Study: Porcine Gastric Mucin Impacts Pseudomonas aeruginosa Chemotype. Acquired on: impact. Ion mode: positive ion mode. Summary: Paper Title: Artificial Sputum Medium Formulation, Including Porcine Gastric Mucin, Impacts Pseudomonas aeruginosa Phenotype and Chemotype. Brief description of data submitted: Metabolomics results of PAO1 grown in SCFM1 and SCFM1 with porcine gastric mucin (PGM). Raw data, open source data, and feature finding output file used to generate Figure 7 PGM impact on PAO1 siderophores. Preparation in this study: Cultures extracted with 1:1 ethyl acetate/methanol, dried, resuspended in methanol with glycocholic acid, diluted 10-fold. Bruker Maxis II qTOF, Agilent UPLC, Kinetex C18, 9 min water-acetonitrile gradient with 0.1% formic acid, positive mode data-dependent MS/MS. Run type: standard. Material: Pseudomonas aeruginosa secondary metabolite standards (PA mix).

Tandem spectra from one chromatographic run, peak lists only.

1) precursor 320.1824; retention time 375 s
BIG PEAKS, >20%: [84.9588, 162.9727, 320.1789]
MID-SIZE PEAKS, 5-20%: [152.9472, 164.9692, 168.9175, 179.9640, 240.9871]
SMALL PEAKS, <5%: [114.9223, 140.0718, 151.9022, 207.0329, 213.1268]

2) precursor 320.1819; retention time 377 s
BIG PEAKS, >20%: [84.9575, 162.9724]
MID-SIZE PEAKS, 5-20%: [118.9620, 168.9169, 179.9602, 196.9479, 320.1794]
SMALL PEAKS, <5%: [126.9823, 151.0070, 183.9541, 208.0625, 234.1001, 265.2598, 318.3157]

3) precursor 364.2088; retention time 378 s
BIG PEAKS, >20%: [152.9443, 211.0986, 364.2061]
MID-SIZE PEAKS, 5-20%: [101.0009, 134.9789, 136.9772, 139.9992, 150.0105, 158.9352, 161.0078, 168.9172, 170.9505, 175.9991, 185.8852, 197.1113, 230.9640, 248.9682, 307.1939]

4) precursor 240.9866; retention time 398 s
BIG PEAKS, >20%: [84.9589, 159.0675, 172.0751]
MID-SIZE PEAKS, 5-20%: [104.0574, 121.1022, 142.1214, 162.9725]
SMALL PEAKS, <5%: [174.0231]

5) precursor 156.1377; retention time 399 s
BIG PEAKS, >20%: [63.9970, 79.0206]
MID-SIZE PEAKS, 5-20%: [61.0092, 81.0154]
SMALL PEAKS, <5%: [137.0829]

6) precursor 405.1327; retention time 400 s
BIG PEAKS, >20%: [197.0698, 209.0712, 283.2633, 284.2655, 328.0129]
MID-SIZE PEAKS, 5-20%: [71.0838, 80.9465, 95.0870, 134.9787, 136.9715, 169.0701, 184.0366, 219.0029, 261.0718, 299.0378, 331.0311, 370.1895, 401.2829]

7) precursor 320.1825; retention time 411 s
BIG PEAKS, >20%: [84.9586, 162.9739, 320.1859]
MID-SIZE PEAKS, 5-20%: [116.9651, 133.0980, 160.9039, 164.9674, 168.9174, 179.9672, 183.9668, 204.0695, 233.1495, 240.9831, 269.0681]

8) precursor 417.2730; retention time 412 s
BIG PEAKS, >20%: [102.0541, 260.1639]
MID-SIZE PEAKS, 5-20%: [261.1666]
SMALL PEAKS, <5%: [159.0665]

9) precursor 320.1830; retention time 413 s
BIG PEAKS, >20%: [84.9593, 162.9729]
MID-SIZE PEAKS, 5-20%: [97.9933, 119.0855, 137.0993, 164.9717, 168.9175, 179.9612, 186.9252, 194.9886, 240.9810, 249.0254, 320.1851]
SMALL PEAKS, <5%: [219.1416, 244.1664, 267.1990]

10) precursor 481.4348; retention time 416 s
BIG PEAKS, >20%: [182.1891, 280.2636, 407.3980, 408.4026, 481.4358]
MID-SIZE PEAKS, 5-20%: [281.2642, 479.0966]
SMALL PEAKS, <5%: [154.1598, 191.1758, 199.2155, 282.2669, 308.2946, 402.0451]

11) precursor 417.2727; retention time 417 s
BIG PEAKS, >20%: [102.0537, 260.1645]
MID-SIZE PEAKS, 5-20%: [136.9738, 149.0556, 154.9419, 159.0692, 166.0181, 200.0241, 221.0752, 237.1396, 285.1323, 297.2773, 300.2887, 302.1819, 304.0290, 321.1976, 339.1372, 374.7617]

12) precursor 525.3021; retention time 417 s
BIG PEAKS, >20%: [209.1149, 295.1937, 379.2427, 525.3017]
MID-SIZE PEAKS, 5-20%: [98.0666, 136.9723, 155.0673, 184.0734, 191.1040, 211.1314, 222.0804, 257.0835, 312.1524, 319.9073, 336.1472, 355.1732, 362.2333, 373.2040]

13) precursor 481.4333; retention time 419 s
BIG PEAKS, >20%: [154.1602, 308.2929, 407.3985, 479.0949, 481.4344]
MID-SIZE PEAKS, 5-20%: [126.1305, 136.9730, 182.1879, 199.2155, 237.0696, 281.2625, 351.1208, 402.0461, 421.2373]
SMALL PEAKS, <5%: [115.9576, 284.9148, 296.0426, 339.2152]

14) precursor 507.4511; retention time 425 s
BIG PEAKS, >20%: [182.1886, 306.2780, 406.2251, 433.4139, 434.4186, 507.4503]
MID-SIZE PEAKS, 5-20%: [183.1920]
SMALL PEAKS, <5%: [199.2165, 253.0594, 323.3079, 391.1992, 407.2330, 431.3978]

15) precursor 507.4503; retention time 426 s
BIG PEAKS, >20%: [306.2793, 433.4147, 434.4174, 507.4498]
MID-SIZE PEAKS, 5-20%: [154.1584, 182.1890, 183.1926, 253.0601, 334.3099, 392.2045, 407.2229, 435.4216]
SMALL PEAKS, <5%: [199.2171, 256.2271, 307.2787, 335.3137, 393.2062, 431.3991]

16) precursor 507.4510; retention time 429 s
BIG PEAKS, >20%: [182.1882, 306.2784, 324.3252, 334.3120, 406.2243, 433.4130, 507.4504]
MID-SIZE PEAKS, 5-20%: [154.1598, 166.9976, 240.1942, 251.0849, 293.1762, 335.3199, 379.2332, 391.2018, 435.4187]
SMALL PEAKS, <5%: [109.0670, 447.2109]

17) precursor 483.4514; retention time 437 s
BIG PEAKS, >20%: [153.1282, 182.1887, 282.2797, 409.4150, 483.4532]
MID-SIZE PEAKS, 5-20%: [211.2045, 256.2253, 283.2808, 299.1891]
SMALL PEAKS, <5%: [135.1151, 199.2121, 404.0435, 411.4226]

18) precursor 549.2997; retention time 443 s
BIG PEAKS, >20%: [379.1699]
MID-SIZE PEAKS, 5-20%: [104.9929, 233.1106, 319.1960, 351.1344, 405.2119, 549.2941]
SMALL PEAKS, <5%: [149.0155, 189.0898, 321.0706, 547.2660]

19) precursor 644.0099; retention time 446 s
BIG PEAKS, >20%: [260.1637, 384.0427, 388.0421, 558.1059, 641.2036]
MID-SIZE PEAKS, 5-20%: [121.0112, 181.1587, 261.1650, 382.0453, 401.3192, 463.2649, 542.0958, 552.1016, 556.0983, 559.1190, 600.1494, 628.1981, 642.2014]

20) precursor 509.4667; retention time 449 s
BIG PEAKS, >20%: [182.1902, 308.2950, 435.4300, 436.4334, 509.4660]
MID-SIZE PEAKS, 5-20%: [406.2245]
SMALL PEAKS, <5%: [72.0803, 128.1438, 256.2262]

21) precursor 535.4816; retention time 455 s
BIG PEAKS, >20%: [182.1900, 334.3106, 461.4456, 462.4503, 535.4814]
MID-SIZE PEAKS, 5-20%: [72.0792, 335.3116]
SMALL PEAKS, <5%: [199.2161, 463.4479]

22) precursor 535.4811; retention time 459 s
BIG PEAKS, >20%: [182.1879, 334.3089, 461.4469, 462.4503, 535.4835]
MID-SIZE PEAKS, 5-20%: [72.0799, 138.1349, 256.2240]
SMALL PEAKS, <5%: [128.1441, 161.1353, 241.2257, 306.2737]

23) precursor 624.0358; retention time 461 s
BIG PEAKS, >20%: [622.0294]
MID-SIZE PEAKS, 5-20%: [540.0061]
SMALL PEAKS, <5%: [477.9891, 558.0173]

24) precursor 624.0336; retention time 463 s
BIG PEAKS, >20%: [622.0291]
MID-SIZE PEAKS, 5-20%: [540.0059]
SMALL PEAKS, <5%: [477.9909, 558.0144]

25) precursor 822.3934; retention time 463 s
BIG PEAKS, >20%: [822.3950]
MID-SIZE PEAKS, 5-20%: [104.1042, 335.1827, 452.0342, 482.8245, 513.2688, 538.8514, 539.4399, 820.3883]
SMALL PEAKS, <5%: [136.9758, 199.0609, 231.0296, 321.2826, 348.7530, 418.8562, 531.1902, 676.2068, 723.2673]

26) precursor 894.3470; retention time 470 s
BIG PEAKS, >20%: [890.3460, 891.3506, 892.3466, 894.3469]
MID-SIZE PEAKS, 5-20%: [376.0493, 378.0503]
SMALL PEAKS, <5%: [374.0530]

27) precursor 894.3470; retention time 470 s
BIG PEAKS, >20%: [890.3495, 891.3470, 892.3470, 894.3472]
MID-SIZE PEAKS, 5-20%: [374.0507, 375.0510, 376.0506, 378.0519]
SMALL PEAKS, <5%: [382.0499]

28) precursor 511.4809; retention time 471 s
BIG PEAKS, >20%: [310.3102, 437.4456, 438.4496, 511.4814]
MID-SIZE PEAKS, 5-20%: [182.1892, 183.1930, 311.3134, 439.4494]
SMALL PEAKS, <5%: [72.0789, 199.2160, 239.2353]

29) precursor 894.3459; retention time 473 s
BIG PEAKS, >20%: [890.3484, 892.3477, 894.3473]
MID-SIZE PEAKS, 5-20%: [376.0477, 378.0504]
SMALL PEAKS, <5%: [374.0475, 380.0639]

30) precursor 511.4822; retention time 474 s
BIG PEAKS, >20%: [310.3091, 437.4462, 438.4498, 511.4812]
MID-SIZE PEAKS, 5-20%: [182.1900, 199.2162]
SMALL PEAKS, <5%: [72.0795, 321.2087, 381.2646, 457.1551, 509.4694]

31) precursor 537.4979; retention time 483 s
BIG PEAKS, >20%: [182.1895, 336.3251, 463.4624, 464.4630, 537.4977]
MID-SIZE PEAKS, 5-20%: [210.2211, 308.2988]
SMALL PEAKS, <5%: [69.0676, 199.2158, 244.7834, 353.3512, 535.4695]

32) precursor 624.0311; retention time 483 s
BIG PEAKS, >20%: [622.0295]
MID-SIZE PEAKS, 5-20%: [540.0052]
SMALL PEAKS, <5%: [477.9896]

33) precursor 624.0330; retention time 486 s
BIG PEAKS, >20%: [622.0291]
MID-SIZE PEAKS, 5-20%: [540.0059]
SMALL PEAKS, <5%: [477.9884, 558.0143, 624.0319]

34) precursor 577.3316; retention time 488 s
BIG PEAKS, >20%: [379.1704, 407.2013]
MID-SIZE PEAKS, 5-20%: [104.9920, 149.0206, 233.1125, 380.1747, 577.3333]
SMALL PEAKS, <5%: [261.1472]

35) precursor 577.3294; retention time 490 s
BIG PEAKS, >20%: [379.1694, 407.2010, 577.3264]
MID-SIZE PEAKS, 5-20%: [233.1126, 380.1715]
SMALL PEAKS, <5%: [104.9923, 149.0177, 261.1460, 544.2373]

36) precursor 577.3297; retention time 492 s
BIG PEAKS, >20%: [379.1710, 407.1967]
MID-SIZE PEAKS, 5-20%: [96.0828, 135.1125, 182.1652, 234.1243, 243.1364, 250.1720, 263.1662, 318.1104, 364.6886, 427.0697, 434.2962, 495.9601, 519.2211, 544.2499, 577.3284]
SMALL PEAKS, <5%: [214.9904]

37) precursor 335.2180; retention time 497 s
BIG PEAKS, >20%: [260.1637]
MID-SIZE PEAKS, 5-20%: [101.9484, 175.0622]
SMALL PEAKS, <5%: [137.1346, 141.0011, 147.0695, 182.9602, 216.0115, 240.2674, 283.0126]

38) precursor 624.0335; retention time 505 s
BIG PEAKS, >20%: [622.0289]
MID-SIZE PEAKS, 5-20%: [540.0057]
SMALL PEAKS, <5%: [477.9877, 558.0173]

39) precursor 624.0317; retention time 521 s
BIG PEAKS, >20%: [622.0285]
MID-SIZE PEAKS, 5-20%: [540.0049]
SMALL PEAKS, <5%: [477.9882]

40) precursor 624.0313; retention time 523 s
BIG PEAKS, >20%: [622.0294]
MID-SIZE PEAKS, 5-20%: [477.9885, 540.0057]
SMALL PEAKS, <5%: [393.9706, 558.0153]

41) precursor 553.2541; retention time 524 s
BIG PEAKS, >20%: [550.6265, 551.6281, 553.2552]
SMALL PEAKS, <5%: [71.0826, 174.1037, 199.1326, 213.1340, 238.9398, 259.0920, 298.3472, 323.1767, 327.0652, 371.2385, 414.1022, 420.2364, 478.0804, 544.2592]

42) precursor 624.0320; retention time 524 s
BIG PEAKS, >20%: [622.0292]
MID-SIZE PEAKS, 5-20%: [540.0046]
SMALL PEAKS, <5%: [477.9893, 558.0151]

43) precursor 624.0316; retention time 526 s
BIG PEAKS, >20%: [622.0286]
MID-SIZE PEAKS, 5-20%: [540.0049]
SMALL PEAKS, <5%: [477.9888]

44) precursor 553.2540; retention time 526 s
BIG PEAKS, >20%: [550.6270, 551.6296, 553.2526]
MID-SIZE PEAKS, 5-20%: [119.0848, 195.0615, 419.1860, 549.5052]
SMALL PEAKS, <5%: [135.0043, 180.8967, 199.1077, 221.0288, 260.1673, 299.3427, 322.9840, 387.2525, 409.2124, 479.0961, 517.2822]

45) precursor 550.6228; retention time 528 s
BIG PEAKS, >20%: [550.6288]
MID-SIZE PEAKS, 5-20%: [249.9855, 277.0068, 548.6041]
SMALL PEAKS, <5%: [97.0637, 105.0699, 141.1568, 171.1339, 197.0760, 297.1301, 307.1635, 316.2880, 327.2186, 373.1818, 379.1782, 481.2346, 496.3315, 548.3246]

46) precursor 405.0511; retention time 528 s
BIG PEAKS, >20%: [185.0398, 328.0148, 330.0127, 405.0493]
MID-SIZE PEAKS, 5-20%: [68.0483, 107.0837, 123.0765, 129.0412, 140.0665, 149.0278, 157.0812, 184.0343, 212.8377, 219.0039, 224.1384, 251.0451, 261.0693, 319.1923]

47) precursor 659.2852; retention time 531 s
BIG PEAKS, >20%: [659.2866]
MID-SIZE PEAKS, 5-20%: [582.2458, 638.3056]
SMALL PEAKS, <5%: [80.9470, 123.0818, 135.0796, 281.1827, 307.2798, 338.0334, 391.1621, 394.0818, 419.1845, 501.3172, 526.1835, 542.9973, 639.3063, 641.3259, 657.3649]

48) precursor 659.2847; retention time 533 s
BIG PEAKS, >20%: [659.2866]
MID-SIZE PEAKS, 5-20%: [98.9150, 391.3063, 582.2413, 638.3105, 657.5947]
SMALL PEAKS, <5%: [133.0870, 147.1170, 178.1674, 193.0504, 197.0761, 215.0688, 223.0946, 233.0822, 261.1536, 317.2072, 351.2536, 428.1371]

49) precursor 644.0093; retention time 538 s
BIG PEAKS, >20%: [121.0124]
MID-SIZE PEAKS, 5-20%: [123.0104, 140.9022, 159.0685, 283.2631, 308.1529, 311.2994, 373.2875, 389.2936, 392.3060, 431.2604, 475.8079, 482.2994, 569.0192, 625.5747, 640.5710, 642.4183, 644.0119]

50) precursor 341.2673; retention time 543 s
BIG PEAKS, >20%: [153.1267, 171.1365, 260.1645]
MID-SIZE PEAKS, 5-20%: [69.0677, 97.0652, 135.1137, 149.0135, 155.1436, 175.0440, 180.8658, 255.1063, 287.0894]
SMALL PEAKS, <5%: [93.0715, 211.1465, 212.8557, 220.9046, 324.1674, 339.2528]

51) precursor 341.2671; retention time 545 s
BIG PEAKS, >20%: [260.1639]
MID-SIZE PEAKS, 5-20%: [73.0277, 135.1143, 171.1344, 175.0640, 261.1668, 262.1682]
SMALL PEAKS, <5%: [107.0837, 149.1345, 163.0721, 191.0849, 234.9032, 243.8926]

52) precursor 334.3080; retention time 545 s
BIG PEAKS, >20%: [260.1656]
MID-SIZE PEAKS, 5-20%: [81.0702, 123.1133, 175.0621, 331.2042, 332.3335]
SMALL PEAKS, <5%: [135.1216, 152.9908, 165.8699, 205.1956, 227.2077, 241.2696]

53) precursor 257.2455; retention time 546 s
BIG PEAKS, >20%: [175.0623]
MID-SIZE PEAKS, 5-20%: [147.0676, 176.0663, 188.0705]
SMALL PEAKS, <5%: [130.0648]

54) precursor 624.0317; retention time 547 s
BIG PEAKS, >20%: [622.0293]
MID-SIZE PEAKS, 5-20%: [540.0061]
SMALL PEAKS, <5%: [477.9881, 558.0143]

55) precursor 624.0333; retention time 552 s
BIG PEAKS, >20%: [622.0289]
MID-SIZE PEAKS, 5-20%: [540.0049]
SMALL PEAKS, <5%: [477.9877, 558.0143]

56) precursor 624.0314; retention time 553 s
BIG PEAKS, >20%: [622.0290]
MID-SIZE PEAKS, 5-20%: [540.0046]
SMALL PEAKS, <5%: [477.9872, 558.0190]

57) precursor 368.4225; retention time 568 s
BIG PEAKS, >20%: [368.4235]
MID-SIZE PEAKS, 5-20%: [185.0391, 294.0538]
SMALL PEAKS, <5%: [80.9470, 95.0871, 102.0884, 157.0615, 169.0872, 174.1016, 186.0489, 189.0965, 208.9605, 217.0123, 261.0712, 284.8669, 296.0439, 351.3337, 366.3077]

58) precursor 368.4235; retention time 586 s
BIG PEAKS, >20%: [368.4249]
MID-SIZE PEAKS, 5-20%: [185.0422, 294.0537]
SMALL PEAKS, <5%: [60.0777, 97.1016, 132.9871, 159.1120, 209.8419, 217.0156, 230.1141, 261.0690, 263.2372, 268.2597, 324.3245, 365.1057, 366.1510]

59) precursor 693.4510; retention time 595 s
BIG PEAKS, >20%: [693.4553]
MID-SIZE PEAKS, 5-20%: [125.1305, 211.0957, 227.1275, 437.2104, 505.3510]
SMALL PEAKS, <5%: [86.0619, 109.1031, 141.1680, 171.1005, 200.1620, 312.2970, 389.3379, 419.2656, 448.3365, 532.3625, 655.4640, 690.5105]

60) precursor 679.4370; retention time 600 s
BIG PEAKS, >20%: [679.4370]
MID-SIZE PEAKS, 5-20%: [153.1275, 211.1291, 321.1665, 339.1780, 381.2606, 509.3088]
SMALL PEAKS, <5%: [83.0868, 239.1227, 254.0251, 301.1880, 341.0131, 409.2570, 551.3349, 643.2938, 677.3737, 677.4745, 677.6492]
